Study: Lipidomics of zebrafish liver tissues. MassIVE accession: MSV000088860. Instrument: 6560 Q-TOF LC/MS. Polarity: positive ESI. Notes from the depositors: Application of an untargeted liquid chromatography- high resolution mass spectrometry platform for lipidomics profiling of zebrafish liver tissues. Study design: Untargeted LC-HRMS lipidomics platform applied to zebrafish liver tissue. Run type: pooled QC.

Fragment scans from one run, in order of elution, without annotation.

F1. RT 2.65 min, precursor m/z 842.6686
358.2838 84
359.2863 122
376.2869 30
377.2983 772
378.3021 235
388.9586 48
391.7761 43
395.3134 21
413.3119 22
430.3443 715
431.1883 46
431.3500 64
717.3998 35
789.6136 40
790.6142 41
790.9771 25
807.6175 151
808.6254 63
823.3488 28
825.6317 999
826.6302 235
827.6520 24

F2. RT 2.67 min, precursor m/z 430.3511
159.1133 20
163.1427 22
203.1740 22
209.1313 32
216.1831 26
217.1886 26
227.1421 21
231.2029 35
245.1532 55
258.2289 22
261.1837 20
273.1809 20
323.2653 25
340.2702 23
341.2764 61
358.2826 192
359.2882 999
360.2911 97
377.2983 118

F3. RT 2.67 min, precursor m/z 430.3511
323.2648 24
341.2778 55
358.2823 342
359.2882 999
360.2915 130
377.2988 784
378.3016 102
395.3104 21
430.3467 26

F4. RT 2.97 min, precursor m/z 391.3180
64.9802 31
83.0834 66
86.9833 46
145.1001 162
149.1266 233
163.1398 47
179.1718 90
200.1566 99
211.1328 90
217.1192 89
235.1669 91
259.1703 83
299.2661 59
305.1750 106
333.2028 117
341.2734 81
342.2784 131
373.3026 999
374.3028 339
374.3427 34

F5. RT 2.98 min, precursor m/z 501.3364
81.0680 126
93.0680 209
107.0839 126
111.1136 111
114.1089 121
137.0940 112
158.1929 124
159.1927 142
181.0849 84
190.1794 129
235.0953 70
240.2689 167
258.2785 67
259.2851 116
284.2045 95
286.2755 519
287.2755 107
345.0973 75
357.1465 126
360.3117 999
371.2395 93
440.2807 427

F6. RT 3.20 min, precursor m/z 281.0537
71.0867 153
73.0460 215
81.0708 85
82.0718 120
95.0860 214
97.0974 34
104.1078 108
111.0776 288
135.0814 385
145.0909 234
164.9827 149
191.0038 126
248.9883 482
249.9903 188
250.9631 148
265.0185 754
266.0219 236
281.0521 999

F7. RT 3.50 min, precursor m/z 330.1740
104.9921 232
105.9981 27
248.1684 999
249.1689 89

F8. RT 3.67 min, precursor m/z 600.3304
86.0955 33
104.1064 133
371.2289 23
437.2034 256
459.2471 56
518.3210 999
519.3260 119
540.3011 98
600.3232 60

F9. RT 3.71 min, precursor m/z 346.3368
71.0507 69
75.1043 104
84.0917 117
88.0737 99
88.1186 78
93.0678 97
95.0823 182
96.0923 44
109.0999 47
111.1119 134
132.1400 93
135.1170 113
143.0148 34
146.1036 43
237.2209 139
264.2033 30
286.3050 42
343.2889 72
346.3318 999

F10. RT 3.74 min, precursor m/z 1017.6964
104.1056 241
184.0735 213
346.3292 25
470.2561 39
478.3240 46
496.3409 411
497.3391 35
504.3463 146
509.3381 45
513.3963 35
522.3552 307
523.3542 50
523.6967 32
529.3979 211
530.4041 266
531.3138 728
531.4032 93
532.4067 35
544.3385 55
550.3870 39
599.4288 37
1017.6863 999

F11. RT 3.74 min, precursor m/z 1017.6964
184.0747 14
469.2591 11
478.3229 30
496.3377 62
497.3348 15
504.3524 90
509.8755 21
522.3501 41
529.0033 19
529.4009 106
530.4036 164
530.7378 12
531.3190 39
531.4009 120
532.3383 33
625.4547 12
760.5405 18
1017.6838 999

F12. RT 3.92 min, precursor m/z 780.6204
71.0476 41
81.0714 27
149.1320 33
188.1489 25
189.1561 22
281.2274 28
383.3325 21
518.7993 20
615.4695 27
691.5420 21
709.5552 218
710.5579 32
727.5005 26
727.5662 999
728.5690 133
745.5726 34
780.6141 102

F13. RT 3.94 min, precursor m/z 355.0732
67.0546 188
73.0462 999
81.0673 47
85.0653 84
85.1033 37
93.0715 55
105.0703 46
120.9373 64
123.1146 90
161.1310 78
166.1645 67
175.1106 53
187.0400 57
250.9661 24
263.2355 69
266.9995 262
273.1795 47
310.3072 35
338.3365 59

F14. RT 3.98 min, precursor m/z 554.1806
73.0466 221
207.0321 94
223.0635 424
224.0652 30
266.9983 238
281.0509 289
297.0822 31
341.0162 50
355.0698 999
356.0703 118
371.1010 137
372.1010 20
429.0896 23

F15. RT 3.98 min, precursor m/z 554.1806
73.0468 24
223.0633 364
224.0626 31
266.9992 40
281.0509 114
297.0822 70
355.0694 626
356.0695 92
371.1013 999
372.1013 144
429.0849 28

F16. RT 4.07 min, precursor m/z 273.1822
161.0914 412
165.1575 999
201.1584 664

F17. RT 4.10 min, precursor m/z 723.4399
373.2113 999
374.2147 153
723.4357 120

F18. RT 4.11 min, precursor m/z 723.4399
76.0757 11
373.2105 526
374.2155 58
593.4325 19
723.4325 999

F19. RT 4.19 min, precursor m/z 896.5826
104.1068 296
126.0889 40
465.2359 159
466.2353 24
487.2807 108
546.3528 999
547.3578 63
568.3315 23
896.5767 51

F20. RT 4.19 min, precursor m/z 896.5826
104.1067 74
184.0673 28
465.2292 80
487.2773 143
546.3530 999
547.3511 118
568.3379 104
605.3054 23
706.1664 23
836.4724 22
857.7489 32
896.5727 878

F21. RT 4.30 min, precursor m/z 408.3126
81.0185 657
94.0264 209
108.0423 24
122.0572 47
136.0717 37
137.0802 22
150.0889 55
164.1041 107
178.1209 85
192.1360 75
206.1521 114
220.1660 70
221.1750 310
222.1814 52
248.1619 61
249.1674 21
250.1776 999
251.1801 60
266.1722 273
326.2175 25
362.3037 87
406.2944 69

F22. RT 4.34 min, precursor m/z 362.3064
91.0538 683
95.0842 813
123.0780 472
250.0895 999
269.2359 509
303.1482 232

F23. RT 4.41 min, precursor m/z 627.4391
86.0948 62
133.0838 26
184.1714 32
253.1038 48
279.1181 44
297.0792 32
314.3418 149
315.1764 14
325.2115 419
326.2128 73
355.0729 24
371.1027 92
410.7679 18
415.2547 34
423.1642 27
429.0846 37
445.1185 33
464.2206 24
560.4062 20
591.5643 34
618.4423 41
627.4336 999

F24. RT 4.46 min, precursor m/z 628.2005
73.0468 158
147.0653 22
149.0437 27
207.0325 47
223.0633 337
266.9987 151
281.0511 196
282.0517 22
297.0830 43
341.0174 178
355.0701 999
356.0702 129
371.1012 259
372.1017 29
429.0880 117
430.0891 23
445.1188 21

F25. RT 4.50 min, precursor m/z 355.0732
73.0461 999
107.0863 67
111.1142 65
239.1988 43
266.9997 738
267.9889 88
275.1455 140

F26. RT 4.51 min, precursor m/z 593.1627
73.0466 526
147.0670 24
221.0835 455
266.9994 271
281.0526 128
312.1495 42
313.1614 45
327.9625 33
341.0137 25
355.0694 999
356.0612 28
384.9567 48
400.9832 185
415.0394 60
429.0982 32
451.2096 110

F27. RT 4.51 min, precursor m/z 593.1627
73.0463 85
221.0830 192
266.9951 85
281.0497 243
281.1841 37
355.0695 999
356.0710 303
356.7245 23
386.2179 80
397.3275 108
400.9877 51
401.9908 27
415.0320 48
416.0375 59
464.3477 24
513.2751 111

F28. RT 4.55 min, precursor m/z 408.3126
67.0020 23
81.0188 999
94.0269 238
95.0330 55
109.0271 34
122.0576 45
150.0886 181
151.0987 34
178.1174 91
206.1489 115
248.1643 100
250.1762 437
266.1708 60
347.2868 39
362.2981 66

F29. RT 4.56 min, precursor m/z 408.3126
81.0178 999
94.0264 108
109.0483 47
133.0834 38
136.0726 85
147.0790 50
150.0169 60
150.0891 95
164.1038 68
165.1123 66
192.1407 40
195.1218 93
206.1504 140
220.1670 51
221.1748 288
222.1814 39
250.1773 855
251.1815 47
266.1709 393
294.1657 75
317.2877 99
362.3028 189

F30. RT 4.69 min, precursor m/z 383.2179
81.0716 80
103.0114 50
104.9931 232
123.0794 32
301.2101 999
302.2141 102

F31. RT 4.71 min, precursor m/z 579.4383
301.2114 999
437.1045 24
579.4337 940

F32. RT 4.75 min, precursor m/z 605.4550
103.0654 31
109.0640 30
113.0599 22
197.0789 20
203.0637 31
229.2154 35
237.1062 39
243.1221 28
298.3466 24
299.3547 29
301.2109 601
313.1627 24
327.2266 999
327.9947 27
328.2287 55
401.2142 23
526.9025 31
605.4507 156

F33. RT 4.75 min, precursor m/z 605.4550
101.0589 17
191.1809 83
231.1382 10
301.2115 225
327.1706 24
327.2264 299
328.2309 22
401.2099 23
526.8956 52
529.3090 69
547.2690 16
605.4484 999

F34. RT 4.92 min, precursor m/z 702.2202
73.0468 112
147.0655 44
149.0447 66
207.0305 59
221.0834 46
223.0631 357
266.9987 104
267.9969 22
281.0509 361
282.0531 43
297.0825 118
341.0177 391
342.0173 58
355.0697 999
356.0702 159
371.1010 372
372.0996 61
429.0887 456
430.0889 82
445.1188 99
446.1186 25

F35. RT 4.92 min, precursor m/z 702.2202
149.0447 63
221.0856 20
223.0633 282
224.0630 28
281.0500 126
297.0821 187
341.0171 89
355.0692 412
356.0700 62
371.1016 999
372.1007 132
429.0877 554
430.0895 98
445.1201 554
446.1204 91
503.1064 26
519.1371 44
702.2130 44

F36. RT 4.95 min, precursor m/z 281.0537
73.0459 984
81.0707 235
83.0478 196
109.1019 470
118.9947 374
220.9576 167
248.9877 792
265.0210 999
266.0189 133

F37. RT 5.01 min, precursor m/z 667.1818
73.0473 129
75.0461 109
89.0583 75
125.0582 78
147.0628 62
207.0316 210
221.0849 230
266.9982 218
281.0490 222
295.1078 79
341.0164 999
342.0170 128
347.2551 78
355.0662 233
383.2206 31
429.0862 449
437.2511 112
508.1283 64
581.3776 56
649.1028 56

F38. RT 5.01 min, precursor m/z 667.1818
73.0478 61
81.0696 97
161.1309 57
207.0291 65
221.0827 34
223.0846 32
281.0499 181
282.0556 117
295.1117 28
341.0170 343
355.0696 395
356.0733 124
371.0958 81
429.0874 999
430.0883 264
466.3197 54
503.0986 20
637.6478 64

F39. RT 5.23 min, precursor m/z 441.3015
69.0707 113
73.0484 173
89.0584 251
111.0255 258
133.0832 124
152.0799 126
171.0036 310
315.1562 186
441.2996 999

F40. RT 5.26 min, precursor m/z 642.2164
73.0474 56
123.0424 35
147.0632 65
148.0612 38
195.1358 36
223.0623 128
237.0796 273
266.9986 93
277.2115 47
281.0513 311
295.2236 31
297.0829 37
339.0442 30
341.0189 104
355.0685 999
356.0715 103
371.1002 214
372.0987 33
414.8317 41
415.0355 40
429.0901 125
445.1190 71

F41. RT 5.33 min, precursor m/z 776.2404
149.0455 47
221.0849 28
223.0637 131
281.0513 310
297.0828 211
341.0178 81
355.0706 381
356.0718 41
371.1020 999
372.1026 96
389.1126 32
415.0373 27
429.0891 331
430.0891 45
445.1205 411
446.1215 63
503.1075 316
504.1089 50
519.1400 76
741.1938 70
742.1930 22
776.2319 164

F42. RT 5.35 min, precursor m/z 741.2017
73.0471 147
74.0455 49
125.1320 73
147.0641 178
207.0334 93
221.0846 137
262.1756 88
266.9996 72
281.0516 999
282.0528 89
307.2811 111
326.9618 46
327.9621 54
339.0396 65
341.0174 161
342.0177 138
355.0688 155
356.0688 43
415.0376 174
429.0932 102
430.0864 74
503.1100 41

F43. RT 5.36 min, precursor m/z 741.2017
147.0641 38
185.0742 57
219.1185 31
281.0504 999
281.0837 29
282.0459 31
306.2753 36
329.1149 29
329.2381 35
341.0140 93
355.0688 187
356.0690 87
415.0301 56
416.0353 35
429.0907 354
430.0874 23
445.1144 67
503.1065 454
504.1074 73
643.4723 36
680.9229 30
723.5918 66

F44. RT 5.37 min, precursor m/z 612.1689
73.0473 33
207.0318 99
223.0634 345
224.0629 41
266.9978 26
281.0509 999
282.0517 97
297.0821 114
355.0701 493
356.0707 60
371.1003 21
400.9841 25

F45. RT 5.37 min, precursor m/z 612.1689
207.0330 27
223.0637 339
281.0511 999
282.0525 97
297.0823 783
298.0842 83
355.0702 723
356.0695 98
371.1015 71
489.0546 29
505.0859 42

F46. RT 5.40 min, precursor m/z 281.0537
146.9377 69
151.1119 135
248.9859 46
265.0201 500
281.0511 999

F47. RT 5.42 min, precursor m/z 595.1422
69.0692 55
83.0471 204
85.1004 148
95.0860 96
133.0839 108
207.0317 158
208.0298 158
223.0634 81
225.0438 113
225.0919 252
254.1994 87
266.9992 224
281.0517 999
282.0515 82
311.2542 229
313.2749 142
341.0200 208
355.0692 520
356.0676 260
458.3112 174

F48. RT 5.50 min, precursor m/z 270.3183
71.0827 38
85.1018 72
94.0734 43
143.0872 40
270.3166 999

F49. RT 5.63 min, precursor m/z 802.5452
184.0730 301
802.5396 999

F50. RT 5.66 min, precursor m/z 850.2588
73.0464 63
147.0658 39
149.0442 38
184.0728 33
207.0326 38
221.0841 75
223.0634 122
266.9980 37
281.0508 306
297.0826 108
341.0177 210
342.0164 26
355.0703 999
356.0710 126
371.1014 632
372.1016 68
415.0369 30
429.0888 382
430.0896 65
445.1205 197
446.1208 29
503.1072 81

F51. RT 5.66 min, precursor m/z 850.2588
149.0439 41
184.0707 38
221.0842 53
223.0635 132
281.0503 205
297.0828 123
341.0175 64
355.0700 901
356.0717 89
371.1013 999
372.1024 138
429.0886 265
430.0892 46
445.1194 532
446.1219 76
503.1067 194
519.1386 99
577.1234 78
593.1573 35
815.2137 150
816.2143 41
850.2496 355

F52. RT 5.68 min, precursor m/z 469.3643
73.0634 999
121.0627 932

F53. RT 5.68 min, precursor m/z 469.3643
73.0646 41
279.2298 115
341.0194 44
467.7393 49
469.3602 999

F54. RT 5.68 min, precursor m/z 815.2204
184.0715 279
222.0830 79
281.0507 272
341.0194 30
355.0689 999
356.0640 65
429.0840 186
503.1094 253
575.5009 33
626.5057 33

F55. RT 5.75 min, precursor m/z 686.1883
73.0468 74
207.0317 78
223.0632 298
224.0638 31
265.0219 25
266.9991 105
281.0509 440
282.0502 24
297.0825 126
341.0159 41
355.0694 999
356.0708 153
371.1011 216
372.1008 27
429.0899 188
430.0914 34

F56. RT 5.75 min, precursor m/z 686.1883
73.0466 48
207.0319 44
223.0629 276
281.0506 184
297.0817 169
355.0694 740
356.0717 80
371.1010 999
372.1047 126
373.0786 26
429.0902 149
430.0892 50
445.1174 25
563.0706 20
579.1013 21
686.1808 191

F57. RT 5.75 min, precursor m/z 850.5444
149.0448 29
223.0639 31
281.0507 95
297.0816 44
341.0170 25
355.0696 236
356.0717 39
371.1014 322
372.1021 51
429.0883 80
430.0891 18
445.1208 119
446.1221 35
503.1072 49
519.1370 25
577.1251 26
667.4698 50
791.4604 69
815.2122 39
816.2095 32
832.5821 15
850.5368 999

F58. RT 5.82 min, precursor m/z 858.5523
81.0690 27
82.0250 31
86.0956 170
93.0701 36
110.0188 30
120.9654 38
125.0018 32
157.1017 27
184.0731 999
185.0763 66
186.0800 33
207.9981 846
209.0008 22
283.0179 208
443.2505 26
651.5385 142
652.5338 34
673.1028 27
673.5153 214
674.5234 119
771.4949 98
777.5135 36

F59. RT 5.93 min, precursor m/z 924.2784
73.0459 27
149.0445 28
221.0852 78
223.0633 123
266.9975 29
281.0515 262
282.0528 38
295.1032 32
297.0821 77
298.0794 20
341.0168 285
342.0198 65
355.0702 999
356.0714 114
371.1018 955
372.1019 152
415.0337 34
429.0889 725
430.0881 114
445.1198 339
446.1207 56
503.1075 83

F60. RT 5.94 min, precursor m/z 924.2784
73.0476 25
221.0845 49
223.0638 153
281.0511 194
295.1012 38
297.0823 93
341.0157 46
355.0707 611
356.0698 91
371.1013 999
372.1017 107
429.0881 453
430.0890 86
445.1211 423
446.1230 68
503.1085 89
504.1071 59
519.1406 110
667.1747 20
889.2336 187
890.2365 40
924.2687 512
